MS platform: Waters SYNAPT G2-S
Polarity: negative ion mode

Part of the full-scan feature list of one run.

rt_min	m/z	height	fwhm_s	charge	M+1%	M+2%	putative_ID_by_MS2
2.13	401.139	6.2e3	21	-	-	-
2.13	162.022	4.4e3	34	-	-	-
2.13	379.154	4.4e3	58	-	-	-
2.13	225.075	4.2e3	22	-	-	-
2.13	415.118	4.1e3	25	1	18	-
2.13	387.124	4.0e3	29	-	-	-
2.19	273.005	7.6e5	17	-	-	-	C10H9O7S-
2.19	261.005	3.8e5	21	1	8	4
2.19	275.020	2.7e5	22	1	9	-
2.19	193.049	1.8e5	17	-	-	-
2.19	233.010	5.4e4	17	-	-	-
2.19	258.989	4.4e4	17	1	10	-
2.19	247.026	4.3e4	21	-	-	-
2.19	359.129	2.7e4	29	1	16	-
2.19	179.034	2.0e4	17	-	-	-
2.19	135.045	1.2e4	17	-	-	-
2.19	229.015	9.2e3	21	-	-	-
2.19	149.060	8.9e3	21	-	-	-
2.19	195.065	8.5e3	17	-	-	-
2.19	153.055	4.6e3	41	-	-	-
2.19	339.068	3.7e3	34	-	-	-
2.19	399.122	3.4e3	25	-	-	-
2.19	307.118	2.9e3	20	-	-	-
2.19	293.119	2.9e3	21	-	-	-
2.19	270.989	2.5e3	17	-	-	-
2.27	245.011	1.1e6	17	-	-	-
2.27	203.000	1.9e5	17	-	-	-	C7H7O5S-
2.27	361.145	1.4e5	25	-	-	-
2.27	165.055	3.5e4	22	-	-	-
2.27	371.093	3.0e4	29	1	17	-
2.27	369.077	2.4e4	20	-	-	-
2.27	415.154	2.0e4	33	1	25	-
2.27	123.045	1.2e4	12	-	-	-
2.27	385.108	1.1e4	20	-	-	-
2.27	230.101	6.6e3	17	-	-	-
2.27	409.147	4.3e3	25	-	-	-
2.27	429.131	3.2e3	24	-	-	-
2.27	288.999	2.7e3	24	-	-	-
2.33	212.002	6.5e6	17	1	13	-
2.33	218.995	1.0e5	13	-	-	-
2.33	132.045	7.3e4	17	-	-	-
2.33	242.995	4.2e4	17	-	-	-
2.33	215.000	3.9e4	17	-	-	-
2.33	139.040	8.4e3	29	-	-	-
2.33	163.039	7.1e3	29	-	-	-
2.33	159.066	3.2e3	45	-	-	-
2.33	332.113	2.8e3	29	-	-	-
2.41	295.126	7.0e5	20	-	-	-
2.41	179.053	2.0e5	24	-	-	-
2.41	145.061	9.6e4	12	1	5	-
2.41	401.175	2.8e4	24	1	17	-
2.41	383.038	2.7e4	20	-	-	-
2.41	405.206	2.3e4	17	-	-	-
2.41	413.138	1.9e4	12	1	20	-
2.41	289.035	1.7e4	12	-	-	-
2.41	162.055	1.4e4	24	-	-	-
2.41	361.108	8.9e3	24	-	-	-
2.41	127.051	8.8e3	17	-	-	-
2.41	217.106	8.5e3	16	-	-	-
2.41	306.098	7.5e3	24	-	-	-
2.41	160.040	6.2e3	25	-	-	-
2.41	239.089	4.0e3	37	-	-	-
2.41	469.127	3.8e3	20	-	-	-
2.41	239.055	3.6e3	24	-	-	-
2.41	443.184	3.4e3	42	-	-	-
2.41	355.098	2.6e3	32	-	-	-
2.47	287.020	7.2e5	17	1	10	-
2.47	373.108	7.1e4	12	1	15	-
2.47	241.117	6.9e4	17	1	11	-
2.47	207.064	4.4e4	20	-	-	-
2.47	357.113	4.2e4	17	-	-	-
2.47	371.129	2.4e4	16	-	-	-
2.47	367.098	2.0e4	20	-	-	-
2.47	335.130	1.5e4	20	-	-	-
2.47	197.080	1.2e4	25	-	-	-
2.47	399.159	1.1e4	25	1	21	-
2.47	415.026	7.4e3	17	-	-	-
2.47	419.184	7.3e3	17	-	-	-
2.47	403.154	6.3e3	37	-	-	-
2.47	445.200	4.2e3	49	-	-	-
2.47	153.091	3.3e3	24	-	-	-
2.47	341.119	3.3e3	37	-	-	-
2.47	431.219	2.6e3	25	-	-	-
2.53	230.010	6.3e4	12	-	-	-
2.53	259.116	2.2e4	20	-	-	-
2.53	403.190	1.5e4	20	1	21	-
2.53	150.055	9.1e3	16	-	-	-
2.53	281.097	5.6e3	16	-	-	-
2.53	305.102	5.3e3	25	-	-	-
2.53	301.034	5.3e3	16	-	-	-
2.53	429.205	5.1e3	25	-	-	-
2.53	331.044	4.7e3	16	-	-	-
2.61	242.010	1.1e5	17	-	-	-
2.61	368.075	5.3e4	24	-	-	-
2.61	193.034	4.9e4	17	-	-	-
2.61	113.024	1.8e4	73	1	6	-
2.61	343.135	1.7e4	20	1	18	-
2.61	215.091	1.0e4	17	-	-	-
2.61	259.025	4.6e3	37	-	-	-
2.61	199.096	4.3e3	34	-	-	-
